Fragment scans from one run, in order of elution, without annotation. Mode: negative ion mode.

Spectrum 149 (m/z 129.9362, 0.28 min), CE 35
61.9881 (100);
88.0401 (17);
75.1025 (3);
106.9314 (3);
70.9147 (3)

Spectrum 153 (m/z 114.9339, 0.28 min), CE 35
97.9310 (100);
114.9337 (88);
59.0136 (10);
57.9688 (8)

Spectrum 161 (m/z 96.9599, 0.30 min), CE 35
96.9598 (100);
79.9571 (47);
78.9587 (10)

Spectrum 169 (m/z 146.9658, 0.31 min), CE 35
61.9881 (100);
102.9317 (5)

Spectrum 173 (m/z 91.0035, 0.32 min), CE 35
72.9928 (100);
58.7025 (99);
50.8133 (77);
52.1260 (76);
76.3835 (76);
62.4442 (76)

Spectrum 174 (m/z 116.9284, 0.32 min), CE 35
99.9255 (100);
116.9282 (86);
73.0293 (5)

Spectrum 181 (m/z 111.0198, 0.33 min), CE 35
111.0198 (100);
54.6689 (25);
60.6292 (22);
57.0728 (20);
70.5523 (20);
52.2549 (19);
60.5013 (19)

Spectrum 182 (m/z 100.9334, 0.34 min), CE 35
100.9332 (100);
83.0628 (63);
74.0005 (61);
62.0625 (55)

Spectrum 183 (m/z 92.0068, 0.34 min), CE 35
53.5246 (100);
62.4429 (99);
63.4489 (98);
66.8907 (97);
70.7620 (96);
67.6616 (95);
73.0111 (92);
54.4593 (89);
79.7230 (86);
71.7643 (84)

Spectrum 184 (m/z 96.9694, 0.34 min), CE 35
79.9571 (100);
78.9588 (20)

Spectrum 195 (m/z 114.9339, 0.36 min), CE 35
97.9311 (100);
114.9337 (86);
52.0469 (10);
52.0514 (9)

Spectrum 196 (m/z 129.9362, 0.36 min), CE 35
61.9881 (100);
88.0401 (11);
52.0700 (3);
65.0229 (3);
65.0253 (2);
52.9780 (2)

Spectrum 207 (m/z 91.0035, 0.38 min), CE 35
72.9928 (100);
61.2437 (42);
58.4971 (37);
50.6816 (37);
85.2114 (36);
72.9864 (34);
68.5387 (34);
55.5565 (34);
62.4670 (33);
58.6978 (32);
51.1094 (31)

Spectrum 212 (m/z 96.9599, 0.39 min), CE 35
96.9598 (100);
79.9571 (47);
78.9588 (10)

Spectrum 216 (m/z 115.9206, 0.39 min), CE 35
99.9255 (100);
115.9205 (69);
97.9311 (21);
98.0247 (12);
100.8739 (11);
69.0109 (10);
66.9207 (9);
104.0981 (9);
96.8561 (9)

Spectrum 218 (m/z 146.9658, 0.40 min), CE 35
61.9881 (100);
102.9317 (6)

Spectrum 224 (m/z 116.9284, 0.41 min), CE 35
99.9255 (100);
116.9282 (87);
73.0292 (4)

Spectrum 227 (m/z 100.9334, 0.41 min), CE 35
76.3053 (100);
78.4830 (98);
70.5030 (98);
95.7454 (96);
66.1479 (91);
61.5923 (88);
92.3737 (88);
56.1080 (88)

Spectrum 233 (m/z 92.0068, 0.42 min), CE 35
55.5457 (100);
59.4364 (97);
74.2484 (86)

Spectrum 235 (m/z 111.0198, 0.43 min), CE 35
111.0196 (100);
88.9059 (22);
55.9298 (17)

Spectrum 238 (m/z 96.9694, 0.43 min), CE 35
79.9571 (100);
78.9587 (23)

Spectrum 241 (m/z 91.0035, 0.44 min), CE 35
72.9928 (100);
53.9841 (57);
61.8959 (52);
70.0607 (52)

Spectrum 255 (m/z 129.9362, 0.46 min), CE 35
61.9881 (100);
88.0401 (8)

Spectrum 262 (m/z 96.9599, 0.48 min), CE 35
96.9598 (100);
79.9571 (44);
78.9587 (9)

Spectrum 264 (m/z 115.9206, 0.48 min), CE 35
99.9255 (100);
115.9204 (70);
97.9312 (30);
93.0545 (7);
74.0247 (7)

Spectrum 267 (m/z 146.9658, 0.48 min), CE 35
61.9881 (100);
102.9317 (11);
101.0240 (4);
58.9586 (3);
102.9376 (2);
83.9226 (2)

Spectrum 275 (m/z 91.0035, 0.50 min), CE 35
72.9929 (100);
62.9338 (55);
75.0560 (53);
70.9706 (51);
70.0796 (50)

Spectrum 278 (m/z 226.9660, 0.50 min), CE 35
130.9833 (100);
158.9782 (52);
102.9884 (50);
86.9935 (12);
152.9172 (7);
180.9125 (5);
70.9986 (4);
114.9885 (4)

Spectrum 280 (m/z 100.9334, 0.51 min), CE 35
100.9333 (100);
57.0344 (58);
66.9309 (55)

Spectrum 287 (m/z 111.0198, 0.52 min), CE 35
111.0197 (100);
107.0136 (18);
65.8619 (17);
54.2325 (16);
59.6516 (15);
83.3673 (15)

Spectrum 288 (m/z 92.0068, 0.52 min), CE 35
80.0263 (100);
52.4059 (93);
61.9309 (92);
62.8820 (87);
63.6160 (85);
86.2020 (83)

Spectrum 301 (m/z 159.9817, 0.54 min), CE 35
103.9891 (100);
131.9839 (82);
102.9884 (62);
130.9834 (38);
87.9944 (9);
86.9936 (5);
75.0085 (5);
61.9881 (3);
71.0998 (3);
152.0747 (2);
83.0014 (2)

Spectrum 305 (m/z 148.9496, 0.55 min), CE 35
121.0292 (100);
92.0264 (62);
120.9544 (51);
59.0807 (51)

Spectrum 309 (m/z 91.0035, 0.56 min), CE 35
72.9928 (100);
87.4077 (82);
52.4968 (81);
87.8059 (80);
72.8220 (78);
61.4447 (75)

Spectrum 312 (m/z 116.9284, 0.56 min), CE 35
99.9255 (100);
116.9281 (93);
73.0292 (41);
71.0500 (13);
59.0136 (5)

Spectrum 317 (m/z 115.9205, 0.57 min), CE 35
115.9207 (100);
59.1319 (73);
52.3815 (72);
107.7733 (71);
105.3155 (67);
90.7215 (66);
64.6457 (65);
53.5840 (62);
70.6963 (61);
50.4038 (55)

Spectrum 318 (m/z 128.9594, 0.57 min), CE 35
85.0292 (100);
51.5743 (78);
54.5981 (74);
105.7442 (72);
77.9028 (72);
69.1213 (68);
51.3854 (66)

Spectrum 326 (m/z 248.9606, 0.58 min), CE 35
112.9854 (100);
96.9598 (4)

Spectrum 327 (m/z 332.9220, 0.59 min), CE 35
112.9853 (100);
180.9728 (4)

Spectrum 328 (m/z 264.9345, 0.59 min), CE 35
112.9853 (100)

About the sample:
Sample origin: Homo sapiens
Mass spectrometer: Thermo Fusion Tribrid Orbitrap
Preparation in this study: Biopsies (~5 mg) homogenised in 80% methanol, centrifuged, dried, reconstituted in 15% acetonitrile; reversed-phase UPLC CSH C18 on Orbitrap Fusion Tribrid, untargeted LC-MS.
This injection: material: colon biopsy; treatment: before FMT-AID; clinical group: ulcerative colitis; factor: Pre-FMT; chromatography: Reversed phase; ACQUITY UPLC CSH C18 (100 x 1 mm, 1.7 um)
Project: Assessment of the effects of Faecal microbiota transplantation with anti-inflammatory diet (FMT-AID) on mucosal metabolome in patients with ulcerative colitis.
